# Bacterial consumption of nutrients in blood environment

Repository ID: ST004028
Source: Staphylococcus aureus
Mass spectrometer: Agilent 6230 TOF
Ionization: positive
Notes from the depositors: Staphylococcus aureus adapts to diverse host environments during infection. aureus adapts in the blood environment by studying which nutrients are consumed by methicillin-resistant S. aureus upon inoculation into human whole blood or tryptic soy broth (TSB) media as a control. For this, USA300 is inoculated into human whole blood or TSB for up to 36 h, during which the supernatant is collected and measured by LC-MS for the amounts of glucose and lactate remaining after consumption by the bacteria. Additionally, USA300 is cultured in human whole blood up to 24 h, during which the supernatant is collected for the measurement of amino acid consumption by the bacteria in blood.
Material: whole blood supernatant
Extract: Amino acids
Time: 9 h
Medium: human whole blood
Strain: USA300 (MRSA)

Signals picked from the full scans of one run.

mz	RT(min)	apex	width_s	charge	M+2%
170.155	1.32	1.9e5	16	-	-
467.179	1.32	1.6e5	8	1	-
220.121	1.32	1.6e5	16	1	-
132.065	1.32	1.1e5	17	-	-
187.171	1.32	1.0e5	17	-	-
483.154	1.32	6.7e4	8	1	-
177.054	1.32	5.7e4	16	-	-
445.198	1.32	5.1e4	9	-	-
69.070	1.34	9.4e4	20	-	-
537.398	1.34	7.3e4	18	-	-
366.064	1.34	6.0e4	7	-	-
350.093	1.34	4.1e4	5	-	-
55.053	1.34	4.1e4	35	-	-
243.139	1.35	6.0e4	8	-	-
130.051	1.37	2.5e6	7	1	-
188.094	1.37	1.4e6	16	1	-
171.079	1.37	6.2e5	7	-	-
79.990	1.37	2.4e5	20	-	-
190.109	1.37	1.1e5	19	1	-
84.045	1.37	9.8e4	7	-	-
245.132	1.37	8.7e4	16	-	-
180.103	1.37	8.6e4	20	-	-
138.034	1.37	7.1e4	15	-	-
176.096	1.37	6.2e4	15	-	-
123.063	1.37	6.1e4	12	-	-
211.147	1.39	1.8e5	16	-	-
97.005	1.39	1.5e5	20	-	-
121.016	1.39	5.8e4	20	-	-
287.158	1.39	5.3e4	6	-	-
110.097	1.39	4.0e4	8	-	-
229.116	1.40	1.1e5	7	-	-
73.065	1.40	9.2e4	38	-	-
135.105	1.40	5.5e4	34	-	-
269.189	1.40	4.2e4	16	-	-
84.081	1.42	6.7e5	36	1	-
133.087	1.42	2.3e5	38	-	-
147.104	1.42	1.8e5	38	-	-
146.118	1.42	1.7e5	38	-	-
75.079	1.42	1.3e5	31	-	-
133.119	1.42	1.1e5	36	-	-
409.189	1.45	8.7e4	18	-	-
353.128	1.45	7.4e4	21	-	-
537.538	1.45	5.2e4	8	1	-
269.105	1.45	4.4e4	14	-	-
259.098	1.47	4.9e4	10	1	-
666.689	1.47	4.0e4	11	1	-
195.091	1.49	1.7e5	6	-	-
181.078	1.49	5.2e4	5	-	-
295.291	1.52	2.9e5	5	-	-
116.105	1.52	6.8e4	39	-	-
605.145	1.52	5.1e4	13	1	20
367.242	1.54	8.3e5	11	1	4
171.187	1.54	7.3e5	11	1	-
188.203	1.54	2.7e5	10	1	-
428.376	1.54	1.4e5	5	-	-
273.171	1.54	8.5e4	6	-	-
131.106	1.54	8.2e4	38	-	-
411.051	1.54	6.6e4	7	-	-
116.070	1.54	6.4e4	39	-	-
368.429	1.54	6.2e4	6	-	-
450.358	1.54	5.7e4	4	-	-
440.218	1.54	5.6e4	6	1	-
478.314	1.54	5.2e4	7	-	-
130.159	1.55	1.3e7	12	1	-
426.362	1.55	5.2e5	5	1	-
424.347	1.55	2.8e5	5	1	-
400.346	1.55	2.8e5	5	1	12
448.345	1.55	1.4e5	8	1	-
186.223	1.55	1.4e5	12	1	-
328.289	1.55	9.9e4	10	1	-
192.035	1.55	8.8e4	15	-	-
261.129	1.55	8.8e4	5	1	-
272.262	1.55	5.4e4	10	-	-
588.458	1.55	5.4e4	33	1	16
227.097	1.55	4.9e4	5	-	-
549.082	1.55	4.9e4	11	1	19
202.219	1.55	4.0e4	11	-	-
286.278	1.55	4.0e4	11	-	-
144.983	1.57	1.7e5	8	1	45
55.029	1.57	4.2e4	38	-	-
59.050	1.59	1.3e7	38	-	-
117.091	1.59	7.6e6	38	-	-
75.044	1.59	3.3e5	38	-	-
129.102	1.59	2.2e5	11	-	-
89.062	1.59	2.0e5	38	-	-
471.109	1.59	1.0e5	13	1	65
145.022	1.59	5.5e4	12	-	-
384.149	1.59	5.0e4	24	-	-
644.566	1.59	4.2e4	10	1	16
120.107	1.60	1.8e5	36	-	-
121.119	1.60	1.3e5	38	-	-
198.055	1.60	1.3e5	11	-	-
415.046	1.60	1.2e5	12	1	62
162.148	1.60	5.9e4	38	-	-
217.094	1.60	5.1e4	7	-	-
157.027	1.62	9.0e5	12	1	-
98.984	1.62	6.4e5	12	-	-
215.071	1.62	1.3e5	10	1	-
155.119	1.62	8.3e4	6	-	-
159.042	1.62	7.9e4	12	-	-
140.011	1.62	6.8e4	12	-	-
132.100	1.62	5.8e4	31	-	-
496.306	1.62	4.3e4	14	1	-
74.096	1.64	9.5e5	12	-	-
114.091	1.64	5.0e5	7	-	-
197.131	1.64	2.0e5	6	1	-
383.150	1.64	2.0e5	18	-	-
104.070	1.64	1.6e5	6	-	-
172.133	1.64	1.3e5	6	-	-
106.090	1.64	9.1e4	39	-	-
115.121	1.64	7.1e4	12	-	-
255.173	1.64	5.0e4	6	1	-
115.091	1.64	4.8e4	11	-	-
87.057	1.64	4.4e4	7	-	-
101.073	1.67	9.4e5	23	-	-
195.091	1.67	2.1e5	5	1	-
228.134	1.67	5.5e4	14	-	-
60.045	1.69	6.2e6	21	-	-
118.088	1.69	2.7e6	38	-	-
189.089	1.69	9.2e4	7	-	-
227.102	1.69	8.7e4	6	-	-
466.114	1.69	5.5e4	23	1	57
410.052	1.69	4.4e4	12	-	-
409.187	1.70	1.7e5	7	1	20
353.124	1.70	1.6e5	7	1	20
278.215	1.70	4.2e4	13	-	-
455.217	1.72	2.3e5	5	1	6
169.037	1.72	1.2e5	7	1	-
109.075	1.72	7.1e4	4	-	-
378.195	1.72	5.7e4	5	1	-
61.035	1.84	1.4e7	7	1	-
652.247	1.90	6.7e4	12	1	13
409.183	1.92	1.5e5	10	-	-
160.098	1.97	1.0e5	5	-	-
121.051	1.99	8.4e5	7	-	-
76.065	1.99	6.0e5	5	1	-
367.229	1.99	1.7e5	5	1	-
162.066	1.99	1.2e5	5	-	-
179.082	1.99	5.2e4	5	-	-
484.248	1.99	4.4e4	5	-	-
134.105	1.99	4.0e4	5	-	-
496.283	2.00	4.5e4	7	-	-
61.030	2.02	1.4e7	5	-	-
119.069	2.02	9.4e6	5	-	-
102.054	2.02	2.6e6	5	-	-
273.087	2.12	7.1e5	6	1	-
334.084	2.12	2.4e5	9	1	6
197.104	2.12	4.3e4	7	-	-
217.101	2.12	4.2e4	4	-	-
395.082	2.15	1.0e5	16	1	12
100.076	2.19	2.8e6	8	-	-
158.120	2.19	5.0e5	7	1	-
141.102	2.19	2.9e5	7	1	-
139.079	2.19	5.5e4	5	-	-
198.048	2.20	2.8e5	13	1	-
199.147	2.20	2.4e5	5	1	-
160.134	2.20	9.8e4	93	-	-
146.116	2.20	6.6e4	104	-	-
466.115	2.20	5.0e4	95	1	61
296.025	2.20	4.3e4	12	-	-
258.108	2.20	4.3e4	7	-	-
417.046	2.20	4.0e4	134	1	15
157.027	2.22	6.6e5	13	1	-
98.984	2.22	4.5e5	13	-	-
409.186	2.22	2.0e5	20	1	21
353.123	2.22	1.8e5	19	1	20
215.071	2.24	1.0e5	14	-	-
159.039	2.24	6.8e4	9	-	-
140.011	2.24	5.0e4	13	-	-
212.107	2.24	4.5e4	7	-	-
496.287	2.25	5.5e4	7	1	9
410.052	2.25	4.2e4	91	1	55
397.214	2.27	5.0e4	9	1	-
159.036	2.32	6.4e4	6	-	-
137.046	2.34	3.0e6	8	1	-
273.088	2.34	1.2e6	8	1	2
178.074	2.34	4.4e5	8	-	-
195.090	2.34	3.9e5	9	1	-
183.090	2.34	8.0e4	10	-	-
197.106	2.34	7.2e4	9	-	-
179.089	2.34	7.1e4	5	-	-
266.201	2.34	7.1e4	7	1	-
210.137	2.34	6.0e4	7	-	-
295.070	2.34	4.6e4	8	-	-
262.064	2.39	6.8e4	6	1	-
153.067	2.42	9.0e4	7	1	-
167.051	2.44	6.4e4	10	-	-
79.021	2.44	6.1e4	9	-	-
126.022	2.45	1.6e5	9	-	-
251.040	2.45	7.3e4	8	-	-
184.067	2.45	5.1e4	9	-	-
75.044	2.47	1.0e5	100	-	-
129.102	2.47	7.7e4	111	-	-
212.106	2.49	9.4e4	9	-	-
143.118	2.50	7.7e4	110	-	-
147.104	2.50	6.1e4	114	-	-
59.056	2.52	4.4e6	196	-	-
117.092	2.52	2.5e6	108	-	-
102.088	2.52	3.2e5	88	-	-
105.089	2.52	2.7e5	95	-	-
